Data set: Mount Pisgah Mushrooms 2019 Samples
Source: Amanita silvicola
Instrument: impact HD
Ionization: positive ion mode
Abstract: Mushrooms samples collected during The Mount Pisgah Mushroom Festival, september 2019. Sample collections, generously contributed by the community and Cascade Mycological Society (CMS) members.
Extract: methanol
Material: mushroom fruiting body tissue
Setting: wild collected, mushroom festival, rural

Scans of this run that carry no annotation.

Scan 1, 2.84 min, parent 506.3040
86.065;22
150.068;19
164.085;33
185.144;13
194.098;19
196.114;16
198.093;40
212.110;31
216.105;28
230.122;100
248.134;22
263.161;88
264.165;16
291.158;29
293.174;30
311.185;37
422.259;43
452.270;21

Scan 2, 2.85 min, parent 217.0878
105.040;6
107.031;13
111.016;8
132.043;6
133.050;12
146.060;5
147.020;6
147.068;100
148.072;12
155.047;16
161.087;5
162.031;5
173.059;8
174.058;9
175.065;14
199.067;6
200.075;6
202.054;15

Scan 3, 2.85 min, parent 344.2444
70.031;15
72.047;21
86.065;100
87.069;4
110.043;4
120.054;6
132.076;10
170.059;7
183.092;5
183.129;7
185.145;60
186.149;4
188.071;4
199.162;4
202.089;4
213.142;8
229.138;23
231.154;16

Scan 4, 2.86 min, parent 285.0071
84.050;22
86.064;26
92.019;100
103.025;19
108.016;96
110.043;27
120.054;24
123.018;51
124.019;34
127.006;20
130.041;17
135.061;22
137.082;81
155.989;72
185.083;16
194.085;39
217.080;91
229.079;17

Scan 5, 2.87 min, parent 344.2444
70.031;9
72.047;26
86.065;100
87.068;5
110.042;3
120.054;4
132.077;8
152.047;3
170.060;5
183.128;6
185.144;49
186.148;5
188.072;4
199.160;5
213.141;8
229.139;6
231.153;11
245.171;3

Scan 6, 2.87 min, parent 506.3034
86.065;21
120.053;19
164.085;23
196.114;20
197.109;21
198.093;34
212.110;23
215.120;23
216.105;22
230.122;89
243.119;17
248.134;19
263.161;100
291.157;35
293.174;31
311.185;42
422.258;48
452.269;23

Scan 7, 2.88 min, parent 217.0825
83.017;17
105.040;25
107.031;13
111.016;19
113.031;14
127.048;11
131.023;16
132.045;10
133.048;17
147.068;88
148.070;13
155.047;48
161.084;11
173.060;17
175.065;14
199.066;10
202.055;18
217.079;100

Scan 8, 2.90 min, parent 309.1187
83.029;3
84.012;6
84.049;3
86.065;15
93.018;4
110.043;30
120.055;10
129.077;3
130.025;5
136.052;6
166.038;5
166.065;3
167.010;5
178.113;3
223.140;5
251.133;7
269.147;5
309.119;100

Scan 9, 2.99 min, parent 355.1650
86.066;60
103.025;18
105.041;7
110.043;9
120.054;39
128.024;8
131.022;7
146.036;72
147.040;10
166.064;7
185.076;7
192.045;6
199.162;23
250.106;7
254.102;7
321.127;7
339.136;8
355.164;100

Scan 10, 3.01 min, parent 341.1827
86.065;3
110.043;3
114.038;2
120.056;4
125.997;2
127.007;3
129.077;2
136.050;2
169.112;1
182.108;8
185.077;9
186.082;2
201.105;1
210.105;2
213.055;2
322.136;2
339.139;2
341.183;100

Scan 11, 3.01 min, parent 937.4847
86.065;2
136.050;1
213.105;2
229.137;1
255.130;1
261.107;1
275.090;2
293.103;2
400.189;4
406.194;2
417.216;1
515.257;4
532.286;2
605.376;1
617.356;1
840.430;2
935.476;1
937.484;100

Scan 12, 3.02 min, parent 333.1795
79.022;51
81.037;50
93.040;55
109.036;63
119.058;82
123.054;78
131.060;66
135.055;100
137.035;50
163.054;75
176.086;80
177.069;60
181.065;65
197.113;49
215.125;69
225.110;56
243.121;71
261.135;70

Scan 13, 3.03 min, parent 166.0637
77.006;16
78.009;5
84.928;14
91.024;16
93.038;11
95.015;5
103.024;58
104.029;7
105.016;16
106.017;5
120.053;23
121.038;100
122.039;11
123.016;13
124.029;4
133.026;18
149.036;20
150.038;5

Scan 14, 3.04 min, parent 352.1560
86.066;3
98.067;3
120.054;13
130.039;19
132.055;35
133.058;3
142.040;7
143.045;3
144.056;31
145.062;3
146.036;18
158.094;7
159.068;100
160.052;4
160.072;10
170.038;18
185.075;3
335.129;5

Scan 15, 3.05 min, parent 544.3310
70.031;33
86.065;100
110.043;38
116.043;28
120.053;47
157.110;38
159.068;32
171.090;39
173.107;40
183.129;46
185.108;30
185.144;37
187.088;34
187.125;29
201.104;61
211.126;43
215.121;49
314.161;28

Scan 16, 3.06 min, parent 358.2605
84.050;5
86.065;100
87.069;5
95.031;4
110.043;3
120.055;8
127.007;4
132.075;5
144.056;4
154.028;3
170.038;6
185.078;4
197.107;4
199.161;46
200.165;5
202.089;5
227.160;4
245.170;7

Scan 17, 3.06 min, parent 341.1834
70.031;11
84.049;10
86.065;30
95.030;10
110.042;38
120.055;29
127.006;51
145.019;14
156.054;13
159.069;15
182.108;12
185.078;50
186.086;15
229.137;15
263.070;11
294.179;28
339.142;17
341.181;100

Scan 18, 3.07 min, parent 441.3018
70.032;5
72.047;13
86.065;33
110.043;5
120.054;25
132.076;6
136.050;13
156.054;8
169.111;10
171.127;5
173.107;8
183.129;13
185.145;100
186.148;8
197.108;6
211.125;11
213.142;53
231.154;24

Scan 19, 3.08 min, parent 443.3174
70.031;4
72.047;17
86.065;44
110.043;4
120.054;23
132.076;5
136.052;4
156.054;6
159.068;5
169.112;6
173.107;6
183.129;9
185.145;100
186.147;12
211.126;6
213.142;49
214.145;5
231.153;29

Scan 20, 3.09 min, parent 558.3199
86.065;8
120.054;6
127.006;26
145.019;8
185.078;48
186.084;14
187.085;5
201.104;7
229.101;5
229.139;6
355.132;6
373.146;17
437.241;9
453.237;6
512.312;6
514.328;100
515.332;31
516.330;9

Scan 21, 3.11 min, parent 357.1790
70.032;3
86.065;64
87.069;4
116.007;6
120.054;5
121.075;3
127.007;5
132.075;7
134.019;3
144.054;4
170.039;4
184.078;6
185.079;5
197.107;6
199.162;24
202.088;11
338.134;3
357.180;100

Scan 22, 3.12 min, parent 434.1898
75.989;6
86.065;12
116.043;4
120.053;21
127.086;19
130.026;4
143.095;4
143.988;5
159.061;100
160.065;9
161.058;4
162.000;26
179.028;21
202.107;11
233.043;7
287.129;22
309.073;8
359.156;7

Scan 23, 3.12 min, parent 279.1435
81.037;4
91.023;5
93.039;7
95.055;9
103.026;6
119.057;5
120.054;100
121.057;6
125.999;6
127.006;90
129.001;4
131.060;5
171.000;4
185.077;19
186.085;25
230.078;9
277.125;5
279.143;26

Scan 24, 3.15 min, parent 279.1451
79.022;4
91.024;5
93.037;3
95.056;9
103.025;8
105.041;4
117.042;6
120.054;100
121.057;8
125.997;5
127.006;50
131.061;4
170.054;4
185.076;9
186.086;23
230.079;6
277.129;4
279.142;6

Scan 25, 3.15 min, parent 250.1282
69.036;10
77.005;9
91.024;45
93.040;11
95.019;31
105.039;13
119.022;63
123.017;100
124.021;10
127.006;20
131.058;9
134.072;12
136.050;83
147.021;32
165.032;22
186.084;11
200.088;9
220.008;13

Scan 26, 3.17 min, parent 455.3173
70.031;18
86.065;54
110.042;7
116.043;9
120.053;19
183.128;100
184.132;11
185.077;9
185.142;9
197.109;9
199.161;53
200.163;7
211.126;44
212.128;7
227.158;18
229.137;12
231.153;7
245.169;21

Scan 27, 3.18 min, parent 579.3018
86.065;100
110.042;34
120.053;86
130.040;33
136.051;34
159.067;31
183.129;33
187.086;31
211.127;34
229.137;48
240.086;51
258.097;41
279.119;33
303.123;35
311.173;32
331.174;60
491.214;83
493.230;63

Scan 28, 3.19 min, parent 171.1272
72.011;100
73.015;4
83.054;23
89.040;17
115.027;3
128.035;2
171.127;22

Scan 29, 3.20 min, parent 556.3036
86.065;12
120.054;7
127.006;48
145.018;10
185.078;100
186.085;50
187.085;6
225.106;16
243.118;23
311.164;9
342.192;17
435.226;22
436.228;7
453.236;13
512.311;100
513.314;30
514.327;43
515.329;11

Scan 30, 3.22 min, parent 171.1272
72.011;100
83.055;20
89.040;13
105.041;2
119.059;2
129.046;5
143.061;4
171.127;12

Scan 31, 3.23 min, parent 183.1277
72.047;100
79.022;7
81.037;5
91.024;30
93.039;12
94.043;4
95.055;7
103.025;4
105.041;13
107.021;4
117.041;4
119.059;9
123.019;4
133.040;6
136.013;4
137.072;4
149.059;20
164.083;6

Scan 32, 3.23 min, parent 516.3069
86.065;20
120.054;17
127.007;70
136.051;9
143.093;7
145.019;31
159.069;10
185.145;8
186.087;7
211.125;7
213.142;8
215.122;7
285.114;7
395.228;8
413.241;16
472.316;100
473.321;36
474.315;11

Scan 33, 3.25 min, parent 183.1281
72.047;100
77.006;5
79.021;8
91.023;24
93.039;8
95.020;6
95.055;7
98.955;5
103.025;15
105.017;20
105.041;17
107.021;11
119.059;8
121.039;10
123.018;7
149.059;34
150.062;5
164.084;10

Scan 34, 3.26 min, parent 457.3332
70.031;22
86.066;100
110.042;20
116.041;16
120.054;25
130.038;15
159.068;22
183.128;60
185.079;25
185.145;71
186.084;17
199.163;47
211.125;25
213.141;35
227.157;34
228.161;17
245.171;33
249.094;13

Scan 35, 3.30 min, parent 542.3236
125.998;3
127.006;29
145.019;6
185.078;82
186.084;22
187.077;4
230.079;4
239.106;3
249.127;4
281.123;13
282.125;3
403.235;5
421.246;11
422.248;4
480.321;5
498.332;100
499.335;33
500.333;8

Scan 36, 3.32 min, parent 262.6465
81.037;11
86.065;13
91.024;9
105.041;11
107.058;8
109.072;11
120.054;95
127.007;100
131.059;12
171.001;12
185.077;13
186.084;53
188.123;28
216.120;12
230.079;19
233.148;11
249.124;11
261.146;8

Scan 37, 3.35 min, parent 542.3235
125.998;3
127.006;34
145.018;7
184.070;3
185.078;90
186.084;32
187.078;4
230.078;5
249.127;3
403.233;3
421.245;11
422.249;3
437.241;9
480.321;4
496.316;9
498.332;100
499.335;31
500.333;9

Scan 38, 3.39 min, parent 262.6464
81.037;6
91.024;11
93.040;5
95.056;8
105.041;10
107.057;7
109.073;6
120.053;11
121.075;7
125.999;6
127.006;100
128.008;8
133.074;5
161.110;8
185.079;10
186.085;59
187.088;10
230.078;25

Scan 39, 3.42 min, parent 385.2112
70.031;1
86.066;3
121.073;1
127.006;3
130.040;1
166.064;1
175.098;1
184.053;2
185.080;3
186.087;2
227.065;1
228.110;1
230.078;1
255.100;1
290.208;1
383.157;1
383.254;2
385.211;100

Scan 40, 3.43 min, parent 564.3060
86.065;7
120.053;7
185.109;5
307.139;24
333.193;12
335.210;17
336.212;6
459.224;20
461.239;48
462.242;14
475.219;54
476.223;13
477.235;100
478.237;33
479.237;10
505.226;6
562.292;17
564.304;20

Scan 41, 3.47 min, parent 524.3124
86.065;5
120.054;6
125.998;4
127.006;26
185.078;100
186.085;60
187.084;6
230.079;32
231.083;7
236.133;16
403.234;16
404.237;4
419.231;17
437.239;5
478.306;9
480.322;14
481.323;5
522.351;4

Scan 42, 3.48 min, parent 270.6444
105.041;8
107.057;9
117.043;6
127.006;100
128.009;8
131.058;7
136.037;7
151.088;18
152.989;12
159.095;6
163.087;10
165.105;7
171.001;32
185.078;25
186.085;50
187.089;6
230.078;26
249.125;7

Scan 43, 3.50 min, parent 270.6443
93.039;7
95.020;7
127.006;100
128.009;10
131.059;7
135.054;9
136.037;12
145.077;8
147.091;7
149.074;7
151.088;14
163.089;8
171.001;27
185.077;29
186.085;68
187.088;11
223.113;15
230.079;21

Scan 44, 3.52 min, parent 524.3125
125.999;4
127.006;28
145.018;3
185.078;100
186.085;57
187.084;7
230.079;41
231.082;5
236.133;7
277.202;3
403.234;22
404.238;5
419.227;3
421.301;7
462.308;6
480.321;17
480.374;7
481.324;5

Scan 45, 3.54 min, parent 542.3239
111.027;4
127.006;54
128.009;4
145.019;30
146.021;2
185.078;3
186.086;5
285.113;4
421.246;6
439.257;12
440.259;3
498.332;100
499.336;32
500.334;9

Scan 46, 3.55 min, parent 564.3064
335.209;2
351.186;2
461.239;37
462.243;10
463.240;3
477.235;100
478.238;28
479.237;8
505.231;3
520.314;3
564.305;11

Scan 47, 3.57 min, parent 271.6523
79.022;3
81.038;4
91.023;3
93.039;6
95.055;10
99.992;4
105.042;4
107.058;4
119.058;4
121.074;4
127.006;100
128.009;8
149.108;3
171.000;4
185.078;4
186.085;61
187.089;7
230.078;26

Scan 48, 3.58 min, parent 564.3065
184.068;2
321.156;3
337.225;3
353.205;2
461.240;7
462.243;2
463.255;44
464.257;10
477.236;16
478.237;4
479.251;100
480.253;21
481.253;4
507.246;6
522.329;5
564.306;3

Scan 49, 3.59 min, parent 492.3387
86.066;7
95.030;24
113.043;32
120.055;11
154.111;14
169.046;8
184.068;8
185.076;11
251.111;15
279.154;10
389.272;41
390.274;9
391.287;100
392.287;18
448.349;31
449.349;9
450.363;76
451.366;13

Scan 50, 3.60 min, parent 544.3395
111.027;6
127.006;64
128.009;4
129.002;3
145.018;33
185.078;4
186.085;7
236.133;4
285.112;3
423.262;6
441.272;12
442.276;4
459.222;2
498.332;9
499.338;3
500.348;100
501.351;32
502.349;9

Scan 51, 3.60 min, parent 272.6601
81.038;5
93.039;6
95.055;9
99.991;5
105.041;3
107.057;4
119.058;4
121.074;5
127.006;100
128.009;7
129.001;4
133.075;4
135.093;4
149.072;3
171.000;5
186.086;57
187.090;6
230.079;23

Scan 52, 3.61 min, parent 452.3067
95.031;5
95.055;4
110.043;43
112.059;4
121.074;3
127.007;7
156.053;46
157.056;5
185.076;4
186.085;8
236.197;5
391.287;5
404.283;4
406.300;44
407.301;10
408.312;5
450.291;7
452.306;100

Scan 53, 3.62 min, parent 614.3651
391.288;7
406.299;12
408.314;7
420.314;6
450.328;18
452.307;40
453.310;11
486.329;31
487.333;10
516.340;21
517.344;8
534.351;100
535.355;34
552.362;42
553.367;14
596.353;19
597.357;7
614.364;58

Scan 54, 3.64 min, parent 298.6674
83.054;28
95.030;50
95.055;16
96.015;21
96.998;16
110.042;40
121.074;13
124.061;46
156.053;18
161.049;16
190.078;49
200.144;17
204.094;17
218.075;15
220.089;25
234.071;100
248.088;17
272.163;19

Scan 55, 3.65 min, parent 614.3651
190.078;11
391.288;10
406.300;16
408.315;9
450.328;17
452.307;47
453.309;13
486.330;46
487.330;16
516.341;25
517.343;10
534.351;100
535.355;34
552.363;46
553.365;17
596.356;21
597.358;8
614.365;55

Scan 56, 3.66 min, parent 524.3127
95.030;7
127.006;19
184.054;6
185.077;24
186.085;8
403.236;8
419.230;11
421.247;100
421.300;32
422.248;30
422.304;9
423.246;8
478.309;6
480.321;48
480.373;20
481.326;16
481.377;9
482.335;19

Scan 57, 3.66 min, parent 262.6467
79.022;6
81.037;5
93.039;6
95.055;8
121.073;6
127.006;100
128.008;7
129.043;8
131.060;9
135.055;11
139.026;9
145.077;5
149.071;10
170.999;6
185.076;10
186.086;62
230.080;25
261.126;6

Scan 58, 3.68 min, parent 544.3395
111.027;4
127.006;46
128.009;3
145.019;24
186.085;4
285.115;3
423.262;7
441.273;11
442.276;3
500.348;100
501.351;31
502.350;10

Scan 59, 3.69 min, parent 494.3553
95.030;18
113.043;27
251.124;12
391.288;100
392.291;27
393.294;4
407.284;3
450.364;73
451.367;21
452.370;3

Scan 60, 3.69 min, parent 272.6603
81.038;4
93.040;5
95.055;8
99.992;3
107.057;5
109.073;4
121.074;6
127.006;100
128.009;10
129.002;4
131.059;2
135.091;4
145.079;2
171.001;3
186.086;64
187.088;7
188.082;2
230.079;28

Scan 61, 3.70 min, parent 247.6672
81.038;4
83.054;9
93.040;6
95.031;25
95.056;6
97.009;11
107.057;4
121.013;39
121.074;4
139.025;87
140.028;6
154.111;5
163.100;10
177.118;20
198.104;100
199.107;10
222.179;6
236.196;10

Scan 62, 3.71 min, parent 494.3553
83.054;3
95.030;28
96.033;2
113.043;37
114.047;3
157.064;2
251.124;14
391.288;100
392.291;27
393.294;3
407.283;3
450.364;69
451.367;21
452.369;3

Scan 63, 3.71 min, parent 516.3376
86.065;3
133.076;3
154.110;5
184.053;3
186.086;4
236.134;5
249.170;5
307.176;3
319.215;7
364.245;3
413.271;21
414.274;7
429.267;100
430.268;28
431.272;5
513.276;2
513.360;4
516.339;18

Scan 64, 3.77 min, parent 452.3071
95.031;4
110.043;44
112.059;4
120.053;3
123.090;3
127.007;4
138.030;3
141.102;3
156.054;39
390.303;5
391.287;10
392.290;3
406.300;42
407.301;9
408.313;6
449.293;3
450.363;4
452.306;100

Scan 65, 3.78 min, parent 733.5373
163.092;3
185.079;7
229.071;3
230.077;4
258.118;4
277.203;6
325.129;3
351.174;3
360.241;13
369.214;5
378.254;100
379.258;22
395.230;5
399.226;3
401.242;18
402.247;8
413.249;3
730.362;3

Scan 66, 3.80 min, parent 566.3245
127.007;23
184.070;71
185.078;45
186.085;40
199.095;39
212.104;26
230.079;65
231.083;9
307.176;13
319.215;100
320.219;23
406.300;24
445.247;11
504.320;28
505.326;10
513.360;12
522.332;77
523.338;24

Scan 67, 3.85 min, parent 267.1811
79.022;6
81.038;8
91.024;11
93.039;8
95.055;6
99.991;7
105.041;8
107.057;9
119.058;9
127.006;100
128.008;11
129.002;6
133.075;11
136.037;9
186.085;35
187.091;6
190.138;11
230.079;8

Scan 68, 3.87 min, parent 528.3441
111.027;8
127.006;47
128.009;3
129.002;2
145.019;29
146.022;2
186.085;4
236.133;2
407.266;8
408.268;2
425.277;14
426.281;3
484.353;100
485.355;31
486.354;8

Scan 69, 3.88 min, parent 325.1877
81.038;22
95.055;20
107.057;23
109.073;31
121.074;14
135.091;13
176.122;20
197.029;37
211.046;26
215.041;54
217.056;16
227.063;22
229.058;32
233.053;50
247.070;37
307.147;35
323.141;12
325.187;100

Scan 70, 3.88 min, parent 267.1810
79.021;9
81.038;13
83.054;7
91.024;8
93.040;15
95.055;19
105.041;11
107.057;12
109.036;8
109.073;8
119.058;10
121.074;9
127.006;100
128.009;10
133.075;10
135.090;9
136.036;9
186.086;22

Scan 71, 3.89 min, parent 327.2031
93.039;9
95.056;7
98.029;8
107.058;7
119.059;7
121.074;11
123.055;8
127.007;13
155.062;12
156.069;7
157.078;10
166.064;16
170.053;7
185.075;18
275.097;7
323.137;7
325.188;88
327.203;100

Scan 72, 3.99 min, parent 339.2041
98.031;9
99.039;9
105.040;5
112.047;5
133.074;5
182.096;12
197.030;5
198.165;12
200.111;6
211.173;6
212.183;7
215.042;5
250.238;11
294.267;8
295.254;6
322.263;60
323.268;13
339.204;100

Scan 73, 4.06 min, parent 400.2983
86.029;7
87.013;7
98.031;8
224.183;30
225.186;5
244.138;6
251.221;5
261.207;12
278.235;4
279.218;6
296.246;14
314.257;6
352.276;4
364.275;5
382.287;46
383.290;13
398.282;5
400.298;100

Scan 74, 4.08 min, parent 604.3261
141.102;16
155.030;10
157.081;11
161.999;54
179.027;100
183.117;32
233.043;19
251.221;16
258.117;12
276.130;13
279.219;23
308.079;14
311.192;11
353.221;18
372.248;22
457.267;26
475.277;12
529.293;11
